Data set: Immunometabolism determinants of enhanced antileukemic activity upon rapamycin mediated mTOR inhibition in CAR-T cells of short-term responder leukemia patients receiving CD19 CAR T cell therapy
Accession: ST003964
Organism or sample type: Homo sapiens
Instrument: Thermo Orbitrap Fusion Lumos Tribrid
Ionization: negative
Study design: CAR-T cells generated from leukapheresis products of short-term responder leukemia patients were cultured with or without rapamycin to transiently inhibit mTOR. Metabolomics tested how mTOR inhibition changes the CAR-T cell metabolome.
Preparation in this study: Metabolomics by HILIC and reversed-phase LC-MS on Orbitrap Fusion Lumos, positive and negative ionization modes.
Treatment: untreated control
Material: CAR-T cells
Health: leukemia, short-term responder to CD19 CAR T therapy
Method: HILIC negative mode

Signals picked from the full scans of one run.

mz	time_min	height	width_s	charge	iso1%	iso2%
265.9470	8.85	2.2e5	11	1	10	-
169.8341	8.85	2.1e5	22	-	-	-
238.9129	8.85	1.1e5	9	-	-	-
263.8894	8.85	1.0e5	11	-	-	-
258.8190	8.85	7.4e4	11	3	23	-
266.9244	8.85	4.9e4	8	-	-	-
200.9501	8.85	4.5e4	8	-	-	-
316.8904	8.85	4.5e4	7	-	-	-
213.8798	8.86	9.7e4	13	-	-	-
290.9689	8.86	8.0e4	16	-	-	-
256.8221	8.86	6.7e4	11	-	-	-
154.9283	8.86	5.1e4	18	-	-	-
215.8768	8.86	4.3e4	11	-	-	-
193.8155	8.87	1.0e5	9	-	-	-
253.8269	8.87	6.1e4	11	-	-	-
196.8114	8.87	4.1e4	9	-	-	-
261.8924	8.88	1.5e5	11	-	-	-
297.8692	8.88	6.1e4	10	-	-	-
299.8662	8.88	6.0e4	11	-	-	-
223.0289	8.89	4.4e5	15	-	-	-
97.9651	8.89	7.4e4	20	-	-	-
225.0261	8.90	3.8e5	15	1	4	31
319.0560	8.90	7.2e4	9	-	-	-
317.0589	8.91	6.3e4	8	-	-	-
413.0859	8.91	5.8e4	8	-	-	-
411.0888	8.91	4.2e4	6	-	-	-
304.9882	8.92	4.8e4	15	-	-	-
250.0479	8.93	8.5e4	13	-	-	-
252.0451	8.93	5.3e4	15	-	-	-
116.9336	8.94	5.2e4	4	-	-	-
152.0023	8.96	5.4e4	12	-	-	-
297.8228	8.97	9.7e4	10	-	-	-
170.9112	8.97	4.4e4	27	-	-	-
299.8198	8.98	6.2e4	12	-	-	-
168.9141	9.01	6.5e4	28	-	-	-
161.9136	9.04	1.2e5	32	-	-	-
216.8537	9.04	1.2e5	21	-	-	-
265.0499	9.04	7.4e4	8	-	-	-
114.9341	9.04	1.8e5	66	-	-	-
187.0976	9.04	1.6e5	8	1	11	-
118.9269	9.04	1.1e5	58	-	-	-
191.8580	9.04	4.4e4	14	-	-	-
243.0622	9.05	5.2e4	4	-	-	-
206.1016	9.07	8.4e4	4	-	-	-
114.9205	9.08	7.2e4	7	-	-	-
165.0750	9.08	4.3e4	5	-	-	-
197.8080	9.09	1.1e5	4	-	-	-
257.8192	9.09	9.3e4	3	-	-	-
255.8222	9.09	9.0e4	3	-	-	-
174.8871	9.13	6.2e4	24	-	-	-
117.9287	9.14	4.1e5	66	1	8	-
87.0200	9.14	1.7e5	15	-	-	-
336.8987	9.14	6.0e4	17	-	-	-
114.9204	9.14	5.6e4	2	-	-	-
273.9786	9.14	4.9e4	24	-	-	-
121.9440	9.15	9.6e4	49	-	-	-
87.0451	9.15	8.6e4	5	-	-	-
115.9207	9.17	1.6e5	18	-	-	-
293.0491	9.17	1.2e5	7	1	11	-
114.9204	9.17	5.8e4	8	-	-	-
143.0350	9.17	4.8e4	11	-	-	-
100.9336	9.18	3.3e5	17	-	-	-
119.9470	9.18	3.0e5	47	-	-	-
242.0518	9.18	2.0e5	9	-	-	-
113.0244	9.18	9.2e4	11	-	-	-
132.9235	9.18	7.9e4	17	-	-	-
201.9061	9.18	7.2e4	24	-	-	-
202.9289	9.18	5.4e4	7	-	-	-
101.9338	9.18	4.3e4	15	-	-	-
144.9234	9.19	1.5e5	16	-	-	-
179.0561	9.19	8.9e4	9	-	-	-
118.9242	9.19	5.6e4	21	-	-	-
271.9630	9.19	5.3e4	7	-	-	-
114.0197	9.20	6.7e4	24	-	-	-
187.9813	9.20	4.8e4	7	-	-	-
105.0193	9.20	4.2e4	10	-	-	-
276.9688	9.20	4.1e4	8	-	-	-
101.0245	9.21	1.4e5	73	-	-	-
98.9068	9.21	5.8e4	11	-	-	-
161.0455	9.21	4.5e4	13	-	-	-
125.9809	9.21	4.2e4	6	-	-	-
218.1033	9.23	3.0e5	4	1	8	-
127.0013	9.24	1.3e5	19	-	-	-
104.0100	9.25	4.0e5	10	1	3	-
105.0161	9.27	5.3e4	5	-	-	-
137.0356	9.29	4.2e4	13	-	-	-
274.8802	9.30	5.4e4	51	-	-	-
114.9205	9.31	5.9e4	5	-	-	-
127.0764	9.32	1.6e5	4	-	-	-
173.0819	9.34	1.7e5	5	-	-	-
114.9205	9.34	6.3e4	3	-	-	-
130.0509	9.35	4.4e4	8	-	-	-
263.9400	9.36	7.1e4	21	-	-	-
127.8973	9.37	6.4e4	58	-	-	-
94.9807	9.37	1.9e5	52	-	-	-
221.0307	9.37	9.0e4	17	-	-	-
179.0382	9.39	3.9e5	42	-	-	-
221.0601	9.39	9.2e4	7	-	-	-
96.9763	9.40	2.3e5	15	-	-	-
274.0867	9.40	7.0e4	6	-	-	-
114.9363	9.41	1.3e5	64	-	-	-
249.0551	9.41	1.2e5	10	-	-	-
236.9529	9.42	3.6e5	21	-	-	-
125.8999	9.42	2.1e5	56	-	-	-
147.9466	9.42	7.4e4	78	-	-	-
328.9590	9.43	1.1e5	18	-	-	-
170.0823	9.43	7.4e4	27	-	-	-
268.9014	9.43	7.4e4	33	-	-	-
262.9896	9.43	7.0e4	17	-	-	-
355.9780	9.43	5.4e4	17	1	36	24
391.9085	9.43	4.3e4	36	-	-	-
201.9575	9.43	4.2e4	18	-	-	-
250.9816	9.44	3.6e5	21	-	-	-
292.8914	9.44	2.2e5	21	-	-	-
256.9611	9.44	2.1e5	16	-	-	-
314.9297	9.44	1.7e5	19	-	-	-
209.9341	9.44	1.5e5	49	-	-	-
364.8893	9.44	1.5e5	25	-	-	-
233.9242	9.44	1.2e5	25	-	-	-
370.8687	9.44	7.7e4	22	1	25	19
366.8862	9.44	7.1e4	23	1	22	-
350.8607	9.44	6.8e4	48	-	-	-
290.9051	9.44	6.4e4	20	-	-	-
330.9558	9.44	6.0e4	17	-	-	-
76.9700	9.44	4.9e4	47	-	-	-
279.9966	9.44	4.2e4	16	-	-	-
293.0286	9.44	4.2e4	15	-	-	-
288.9088	9.45	4.2e5	27	-	-	-
196.9943	9.45	3.6e5	20	-	-	-
313.9310	9.45	2.3e5	37	-	-	-
278.0005	9.45	2.0e5	21	-	-	-
234.9210	9.45	1.7e5	19	-	-	-
310.9021	9.45	1.4e5	20	1	20	20
287.9116	9.45	1.2e5	29	-	-	-
212.9275	9.45	1.2e5	22	-	-	-
315.9279	9.45	6.4e4	21	-	-	-
114.9206	9.45	6.3e4	19	-	-	-
258.9571	9.45	5.9e4	13	-	-	-
118.9695	9.45	5.8e4	45	-	-	-
334.9385	9.45	5.0e4	15	-	-	-
123.9021	9.46	4.5e5	53	-	-	-
252.9784	9.46	1.7e5	21	-	-	-
292.9460	9.46	9.4e4	36	-	-	-
243.0096	9.46	7.1e4	70	-	-	-
254.9610	9.48	1.1e5	16	-	-	-
198.9902	9.48	9.8e4	18	-	-	-
87.0088	9.49	2.8e5	70	-	-	-
174.9538	9.49	2.2e5	20	-	-	-
237.9499	9.49	8.8e4	22	-	-	-
289.9083	9.49	6.0e4	27	-	-	-
346.8789	9.49	4.9e4	29	-	-	-
293.8911	9.49	4.4e4	21	-	-	-
176.9495	9.50	5.1e4	13	-	-	-
160.9355	9.50	4.9e4	11	-	-	-
95.9523	9.52	1.0e5	9	-	-	-
112.9551	9.52	9.1e4	8	-	-	-
299.0061	9.52	6.7e4	12	-	-	-
211.9308	9.53	6.3e4	43	-	-	-
270.9260	9.53	4.8e4	13	-	-	-
136.8918	9.54	2.7e5	11	-	-	-
192.9586	9.54	1.0e5	13	-	-	-
162.8425	9.54	6.0e4	3	-	-	-
168.9141	9.54	5.9e4	9	-	-	-
153.8686	9.54	5.8e4	4	-	-	-
164.8393	9.54	5.6e4	3	-	-	-
146.8668	9.54	5.6e4	3	-	-	-
116.9335	9.54	5.4e4	4	-	-	-
171.8887	9.54	5.2e4	3	-	-	-
144.8697	9.54	4.8e4	3	-	-	-
98.9720	9.57	3.6e5	13	-	-	-
223.0394	9.60	3.2e5	15	1	7	-
100.9336	9.60	2.1e5	3	-	-	-
113.9890	9.60	7.8e4	62	-	-	-
263.9498	9.61	2.4e5	10	1	15	38
135.8948	9.61	9.1e4	9	-	-	-
165.0664	9.61	2.5e5	4	-	-	-
115.0037	9.61	1.7e5	48	-	-	-
245.9837	9.61	1.1e5	12	-	-	-
195.0448	9.61	1.1e5	16	-	-	-
239.0076	9.61	1.1e5	9	-	-	-
273.8831	9.61	6.9e4	51	-	-	-
213.0284	9.61	5.6e4	14	-	-	-
241.0048	9.61	4.1e4	9	-	-	-
301.0169	9.61	4.1e4	8	-	-	-
261.0629	9.62	3.0e5	9	1	12	15
285.9998	9.62	2.2e5	13	-	-	-
299.0198	9.62	1.1e5	9	-	-	-
231.0874	9.62	4.6e4	11	-	-	-
423.0538	9.62	4.4e4	7	-	-	-
130.0510	9.63	2.5e5	4	-	-	-
166.0721	9.63	1.5e5	8	-	-	-
285.0993	9.63	1.4e5	8	-	-	-
195.9058	9.63	1.2e5	29	-	-	-
88.0405	9.63	7.9e4	4	-	-	-
111.0201	9.63	7.9e4	5	-	-	-
432.9538	9.63	4.7e4	9	-	-	-
413.1480	9.63	4.3e4	9	-	-	-
73.0295	9.64	4.5e5	17	-	-	-
394.0554	9.64	4.3e5	6	1	23	-
272.8832	9.64	3.2e5	51	-	-	-
